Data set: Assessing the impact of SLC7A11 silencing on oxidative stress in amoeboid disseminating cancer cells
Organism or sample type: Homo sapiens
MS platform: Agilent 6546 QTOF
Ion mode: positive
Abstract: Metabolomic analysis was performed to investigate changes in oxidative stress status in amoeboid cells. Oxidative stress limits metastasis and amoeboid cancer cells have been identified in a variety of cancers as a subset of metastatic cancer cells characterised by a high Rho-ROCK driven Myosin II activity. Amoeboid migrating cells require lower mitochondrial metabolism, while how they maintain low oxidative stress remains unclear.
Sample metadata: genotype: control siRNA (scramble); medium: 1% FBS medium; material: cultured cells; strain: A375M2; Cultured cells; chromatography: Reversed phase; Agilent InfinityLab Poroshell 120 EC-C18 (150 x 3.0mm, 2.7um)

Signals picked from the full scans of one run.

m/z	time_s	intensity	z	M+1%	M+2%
1182.022	748	7.2e3	-	-	-
1143.582	748	7.2e3	-	-	-
1145.574	748	7.1e3	-	-	-
1179.801	748	6.9e3	-	-	-
1138.253	749	2.5e4	-	-	-
1278.078	749	1.6e4	-	-	-
929.304	749	1.5e4	-	-	-
1044.429	749	1.2e4	-	-	-
1140.376	749	1.2e4	1	94	-
1042.528	749	1.2e4	-	-	-
1305.026	749	1.1e4	-	-	-
1158.258	749	1.1e4	-	-	-
1026.426	749	1.1e4	-	-	-
1305.151	749	9.8e3	-	-	-
1321.906	749	9.4e3	-	-	-
1299.554	749	9.2e3	1	101	-
1158.477	749	7.7e3	-	-	-
1141.262	749	7.5e3	-	-	-
1461.048	749	7.4e3	-	-	-
1181.910	749	7.0e3	-	-	-
226.250	750	2.0e4	-	-	-
1026.122	750	1.2e4	-	-	-
945.760	750	1.1e4	-	-	-
1136.707	750	1.1e4	-	-	-
1160.373	750	1.0e4	-	-	-
1321.784	750	1.0e4	-	-	-
947.566	750	1.0e4	-	-	-
1463.613	750	9.3e3	-	-	-
1281.046	750	9.2e3	-	-	-
1282.670	750	9.1e3	-	-	-
1026.438	750	9.0e3	-	-	-
1141.155	750	8.8e3	-	-	-
1283.045	750	8.3e3	-	-	-
1327.159	750	8.1e3	-	-	-
931.944	750	8.1e3	-	-	-
1326.899	750	7.5e3	-	-	-
1463.481	750	7.5e3	-	-	-
1138.496	751	1.6e4	-	-	-
1022.944	751	1.2e4	-	-	-
1138.719	751	1.1e4	-	-	-
1280.418	751	1.1e4	2	145	-
1139.920	751	9.9e3	-	-	-
1162.472	751	8.5e3	3	116	-
1485.770	751	8.4e3	-	-	-
1321.919	751	7.2e3	-	-	-
1022.856	752	1.4e4	-	-	-
1278.546	752	1.3e4	-	-	-
1042.131	752	9.1e3	-	-	-
610.801	752	5.5e3	-	-	-
1135.604	753	9.2e3	-	-	-
1277.432	753	7.9e3	-	-	-
1039.948	753	7.9e3	-	-	-
1155.153	753	7.7e3	-	-	-
1293.293	753	7.4e3	-	-	-
1150.145	753	7.3e3	-	-	-
1175.472	753	6.1e3	-	-	-
1142.916	753	5.7e3	-	-	-
1282.421	753	5.3e3	2	118	-
1278.431	754	1.3e4	-	-	-
929.865	754	1.0e4	-	-	-
1136.693	754	8.1e3	-	-	-
1035.133	754	7.7e3	-	-	-
1149.589	754	7.1e3	3	118	-
1300.182	754	7.0e3	-	-	-
1460.314	755	1.3e4	-	-	-
1293.414	755	8.8e3	-	-	-
1293.539	755	8.2e3	-	-	-
1035.235	755	7.8e3	-	-	-
1042.212	755	5.9e3	-	-	-
1138.934	755	5.7e3	-	-	-
1034.931	756	8.6e3	-	-	-
1460.194	756	8.5e3	-	-	-
1149.822	756	8.3e3	-	-	-
1300.046	756	7.2e3	-	-	-
931.858	756	6.6e3	-	-	-
1138.259	757	1.1e4	-	-	-
1280.543	757	8.1e3	-	-	-
1040.033	757	8.0e3	-	-	-
1158.125	757	5.9e3	-	-	-
1040.338	757	5.5e3	-	-	-
1138.377	758	1.3e4	-	-	-
1149.705	758	9.1e3	-	-	-
1155.376	758	7.6e3	3	157	-
273.164	759	9.6e3	-	-	-
1035.040	759	8.9e3	-	-	-
1034.944	759	7.2e3	2	69	-
1138.601	759	6.9e3	-	-	-
1024.645	760	1.0e4	-	-	-
1149.810	760	7.4e3	-	-	-
1293.431	760	6.8e3	2	79	-
940.859	760	6.8e3	-	-	-
1293.285	760	5.3e3	2	128	-
1136.503	761	6.9e3	-	-	-
1022.121	762	7.4e3	3	156	-
1155.590	762	7.1e3	-	-	-
1149.708	762	6.8e3	3	116	-
1150.255	762	6.7e3	-	-	-
126.053	762	6.4e3	-	-	-
1034.843	762	6.2e3	-	-	-
1136.584	762	5.9e3	-	-	-
1136.049	763	1.3e4	-	-	-
1022.643	763	1.1e4	-	-	-
1138.716	763	7.4e3	-	-	-
1293.557	763	6.6e3	-	-	-
1293.803	763	6.5e3	-	-	-
1282.541	763	5.2e3	-	-	-
1035.140	764	8.0e3	-	-	-
1186.661	764	7.5e3	-	-	-
374.901	764	7.3e3	-	-	-
1080.606	764	6.9e3	-	-	-
1082.612	764	6.0e3	-	-	-
1188.859	764	6.0e3	-	-	-
1082.695	764	5.9e3	-	-	-
1084.594	764	5.5e3	-	-	-
1192.751	764	5.4e3	-	-	-
325.112	765	1.3e4	-	-	-
1278.152	765	9.2e3	-	-	-
1184.358	765	7.1e3	-	-	-
1078.964	765	7.0e3	-	-	-
1191.057	765	7.0e3	-	-	-
1155.809	765	6.8e3	-	-	-
1186.567	765	6.2e3	-	-	-
1300.172	765	6.1e3	-	-	-
1079.243	765	5.7e3	-	-	-
1084.508	765	5.5e3	-	-	-
1078.794	765	5.3e3	-	-	-
1084.873	766	7.2e3	-	-	-
1299.798	766	6.9e3	-	-	-
1082.876	766	6.6e3	-	-	-
1188.654	766	6.6e3	2	89	-
1280.422	766	6.3e3	-	-	-
1135.932	767	1.6e4	-	-	-
351.095	768	2.4e4	-	-	-
1149.814	768	5.5e3	-	-	-
1040.123	768	5.1e3	-	-	-
1277.933	769	7.7e3	-	-	-
1136.008	769	6.3e3	-	-	-
566.840	769	6.1e3	-	-	-
328.160	770	2.3e4	-	-	-
257.124	770	1.3e4	-	-	-
1135.824	770	9.4e3	3	140	-
235.141	770	8.4e3	-	-	-
1155.466	770	6.3e3	-	-	-
929.677	770	6.2e3	-	-	-
1155.608	770	6.0e3	-	-	-
1460.336	770	5.7e3	-	-	-
440.854	770	5.5e3	-	-	-
1149.589	770	5.2e3	-	-	-
306.178	771	1.7e4	-	-	-
1278.046	771	9.2e3	-	-	-
921.997	771	6.1e3	-	-	-
296.157	772	1.3e4	-	-	-
318.140	772	9.3e3	-	-	-
283.112	772	8.6e3	-	-	-
1278.307	773	8.0e3	-	-	-
1222.752	774	5.9e3	-	-	-
1138.149	774	5.5e3	-	-	-
196.916	775	9.2e3	-	-	-
140.949	775	9.1e3	-	-	-
1069.531	775	7.9e3	-	-	-
1222.184	775	7.7e3	-	-	-
1136.376	775	6.8e3	-	-	-
1222.341	775	6.6e3	-	-	-
1022.356	775	5.4e3	-	-	-
922.007	775	5.3e3	-	-	-
1222.327	776	1.1e4	-	-	-
1222.475	776	8.2e3	-	-	-
1222.624	776	7.7e3	-	-	-
1277.677	776	7.4e3	-	-	-
1222.609	776	7.2e3	-	-	-
1222.033	776	7.1e3	-	-	-
1222.048	776	6.4e3	-	-	-
1221.900	776	6.3e3	-	-	-
1069.284	776	5.9e3	2	135	-
1069.670	777	6.3e3	-	-	-
1024.641	777	5.6e3	-	-	-
1140.931	777	5.5e3	-	-	-
1069.549	777	5.4e3	-	-	-
929.758	777	5.2e3	-	-	-
581.167	778	6.8e3	-	-	-
1277.550	778	6.0e3	-	-	-
1460.330	778	5.3e3	-	-	-
929.487	778	5.3e3	-	-	-
252.154	780	5.9e3	-	-	-
246.932	780	5.2e3	-	-	-
1136.155	781	8.3e3	-	-	-
218.937	781	5.1e3	-	-	-
1278.407	781	5.1e3	-	-	-
1022.650	783	5.5e3	-	-	-
136.930	784	7.2e3	-	-	-
287.303	786	1.3e4	-	-	-
356.360	786	9.8e3	-	-	-
147.079	787	1.4e4	-	-	-
450.807	787	8.5e3	-	-	-
239.965	787	8.5e3	-	-	-
1136.165	787	6.6e3	-	-	-
1155.479	788	5.4e3	-	-	-
1135.939	789	7.3e3	-	-	-
473.214	791	8.3e3	-	-	-
346.255	792	1.4e4	-	-	-
313.196	792	1.3e4	-	-	-
389.247	793	2.0e4	1	29	-
1278.175	794	5.3e3	-	-	-
654.764	794	5.2e3	-	-	-
301.113	797	1.2e4	-	-	-
386.371	797	9.5e3	-	-	-
1022.236	797	5.7e3	-	-	-
192.100	797	5.6e3	-	-	-
387.148	798	5.8e3	-	-	-
372.150	799	9.3e3	-	-	-
1136.485	799	5.7e3	-	-	-
218.888	801	8.5e3	-	-	-
246.240	801	7.1e3	-	-	-
524.242	801	6.9e3	-	-	-
401.211	802	5.3e3	-	-	-
353.313	803	1.7e4	-	-	-
221.188	803	8.5e3	-	-	-
353.347	803	5.2e3	-	-	-
338.154	804	1.6e4	-	-	-
610.806	805	8.1e3	-	-	-
289.120	806	5.8e3	-	-	-
240.266	807	1.0e4	-	-	-
290.115	807	6.9e3	-	-	-
272.104	807	6.6e3	-	-	-
626.767	807	5.2e3	-	-	-
226.251	808	1.1e4	-	-	-
339.334	809	7.7e3	-	-	-
296.292	809	6.9e3	-	-	-
379.325	809	5.8e3	-	-	-
306.178	810	2.2e4	1	20	-
214.926	810	1.2e4	-	-	-
315.175	810	8.9e3	-	-	-
235.141	810	6.2e3	-	-	-
190.085	811	2.2e4	-	-	-
633.331	811	2.1e4	-	-	-
344.134	811	1.3e4	-	-	-
340.318	811	6.7e3	-	-	-
588.820	811	6.4e3	-	-	-
373.339	813	5.8e3	-	-	-
524.242	814	5.9e3	-	-	-
160.041	815	1.0e4	-	-	-
176.069	815	8.2e3	-	-	-
389.091	815	5.3e3	-	-	-
301.318	816	7.0e3	-	-	-
485.166	817	1.8e4	1	34	-
507.148	817	7.0e3	-	-	-
610.802	817	6.5e3	-	-	-
341.349	818	2.2e4	1	23	-
375.168	818	7.9e3	-	-	-
236.908	818	5.6e3	-	-	-
493.012	819	1.9e4	-	-	-
320.158	819	1.1e4	-	-	-
440.857	820	5.4e3	-	-	-
298.868	821	1.2e4	-	-	-
398.129	822	1.4e4	-	-	-
372.867	822	5.3e3	-	-	-
311.267	824	6.4e3	-	-	-
285.324	825	5.7e3	-	-	-
180.928	826	1.1e4	-	-	-
304.297	826	6.3e3	-	-	-
254.112	828	7.7e3	-	-	-
503.278	828	5.7e3	-	-	-
226.178	832	5.2e3	-	-	-
922.001	837	6.0e3	-	-	-
471.216	838	2.1e4	1	27	-
198.939	838	1.4e4	-	-	-
424.108	838	8.7e3	-	-	-
471.179	838	8.0e3	-	-	-
1208.733	838	7.4e3	-	-	-
1209.012	838	6.4e3	-	-	-
1208.880	838	6.2e3	-	-	-
1209.167	839	7.0e3	-	-	-
1208.456	839	5.4e3	-	-	-
1208.440	840	7.3e3	-	-	-
1208.744	840	6.8e3	-	-	-
434.842	841	1.1e4	-	-	-
1208.591	841	7.3e3	-	-	-
1209.027	841	5.9e3	-	-	-
632.784	841	5.8e3	-	-	-
341.155	842	7.8e3	-	-	-
420.207	843	1.1e4	-	-	-
186.220	845	1.4e4	-	-	-
263.123	847	1.5e4	-	-	-
654.766	850	5.2e3	-	-	-
117.930	851	8.2e3	-	-	-
355.330	851	6.2e3	-	-	-
301.196	851	5.4e3	-	-	-
295.149	853	5.6e3	-	-	-
447.289	855	2.2e4	1	30	-
289.138	856	8.3e3	-	-	-
282.891	856	6.6e3	-	-	-
490.295	856	6.4e3	-	-	-
235.204	856	6.1e3	-	-	-
478.805	857	5.4e3	-	-	-
196.915	858	8.6e3	-	-	-
461.268	858	7.6e3	-	-	-
374.902	860	5.9e3	-	-	-
424.108	861	1.9e4	-	-	-
514.297	861	1.4e4	1	33	-
126.935	861	6.8e3	-	-	-
402.127	861	6.8e3	-	-	-
453.377	862	2.5e4	1	29	-
267.118	862	5.8e3	-	-	-
444.355	863	1.3e4	1	38	-
360.272	864	1.6e4	-	-	-
589.449	864	1.6e4	1	35	-
519.321	865	8.1e3	-	-	-
418.875	865	6.4e3	-	-	-
345.309	866	1.8e4	-	-	-
355.329	866	1.4e4	1	26	-
300.082	866	8.6e3	-	-	-
467.392	868	7.6e3	-	-	-
235.129	869	7.5e3	-	-	-
608.230	871	1.8e4	1	41	-
626.241	871	1.3e4	1	32	-
332.598	871	6.9e3	-	-	-
336.175	872	1.1e4	-	-	-
396.894	874	6.1e3	-	-	-
281.097	874	5.6e3	-	-	-
337.196	875	1.2e4	-	-	-
226.252	877	1.1e4	-	-	-
456.824	877	9.5e3	-	-	-
299.108	877	6.7e3	-	-	-
183.111	877	5.3e3	-	-	-
523.176	878	1.5e4	1	33	-
497.340	878	1.2e4	-	-	-
475.324	878	5.5e3	-	-	-
318.297	878	5.4e3	-	-	-
518.318	879	2.3e4	-	-	-
373.217	880	7.2e3	-	-	-
213.144	881	1.0e4	-	-	-
491.128	881	8.1e3	-	-	-
212.117	884	1.2e4	-	-	-
119.085	886	1.7e4	-	-	-
366.140	886	5.3e3	-	-	-
191.105	887	1.2e4	-	-	-
214.926	887	1.1e4	-	-	-
172.168	887	7.9e3	-	-	-
348.323	888	6.1e3	-	-	-
271.273	892	1.1e4	-	-	-
355.330	892	1.1e4	1	26	-
110.008	892	5.8e3	-	-	-
279.154	893	1.1e4	-	-	-
211.143	893	5.8e3	-	-	-
320.850	893	5.8e3	-	-	-
453.207	895	1.3e4	-	-	-
338.354	895	5.5e3	-	-	-
301.283	896	1.5e4	1	33	-
240.230	896	1.2e4	1	23	-
285.288	896	1.1e4	-	-	-
377.348	896	6.9e3	-	-	-
522.351	896	5.1e3	-	-	-
567.274	897	9.3e3	-	-	-
320.329	897	5.9e3	-	-	-
340.280	899	1.8e4	1	26	-
295.066	899	1.3e4	-	-	-
230.246	899	1.1e4	-	-	-
240.134	900	1.6e4	-	-	-
539.150	900	1.1e4	1	31	-
218.152	900	8.8e3	-	-	-
399.211	900	5.7e3	-	-	-
255.112	902	5.6e3	-	-	-
362.324	903	1.4e4	1	33	-
384.306	903	9.3e3	1	36	-
238.251	905	6.2e3	-	-	-
268.298	905	5.9e3	-	-	-
224.236	905	5.2e3	-	-	-
186.220	906	1.0e4	-	-	-
266.282	906	7.3e3	-	-	-
210.220	906	6.3e3	-	-	-
252.267	906	5.7e3	-	-	-
269.294	906	5.6e3	-	-	-
323.145	907	6.2e3	-	-	-
397.340	908	2.2e4	1	28	-
261.129	908	6.4e3	-	-	-
326.313	908	6.3e3	-	-	-
331.247	909	2.1e4	1	27	-
240.230	909	1.5e4	1	16	-
365.275	909	7.7e3	-	-	-
548.337	909	7.1e3	1	46	-
343.293	910	1.9e4	1	25	-
288.288	910	1.3e4	-	-	-
519.145	910	1.0e4	-	-	-
353.154	910	6.4e3	-	-	-
519.313	911	5.8e3	-	-	-
323.304	914	7.9e3	-	-	-
246.126	914	6.9e3	-	-	-
523.177	914	5.4e3	-	-	-
418.878	916	6.3e3	-	-	-
359.234	916	5.7e3	-	-	-
267.095	916	5.2e3	-	-	-
258.880	917	9.0e3	-	-	-
359.239	917	5.5e3	-	-	-
353.387	918	9.8e3	-	-	-
478.806	918	5.4e3	-	-	-
250.176	921	2.0e4	1	20	-
202.923	921	1.1e4	-	-	-
373.117	921	1.1e4	-	-	-
351.135	922	2.6e4	1	24	-
485.233	923	1.0e4	1	27	-
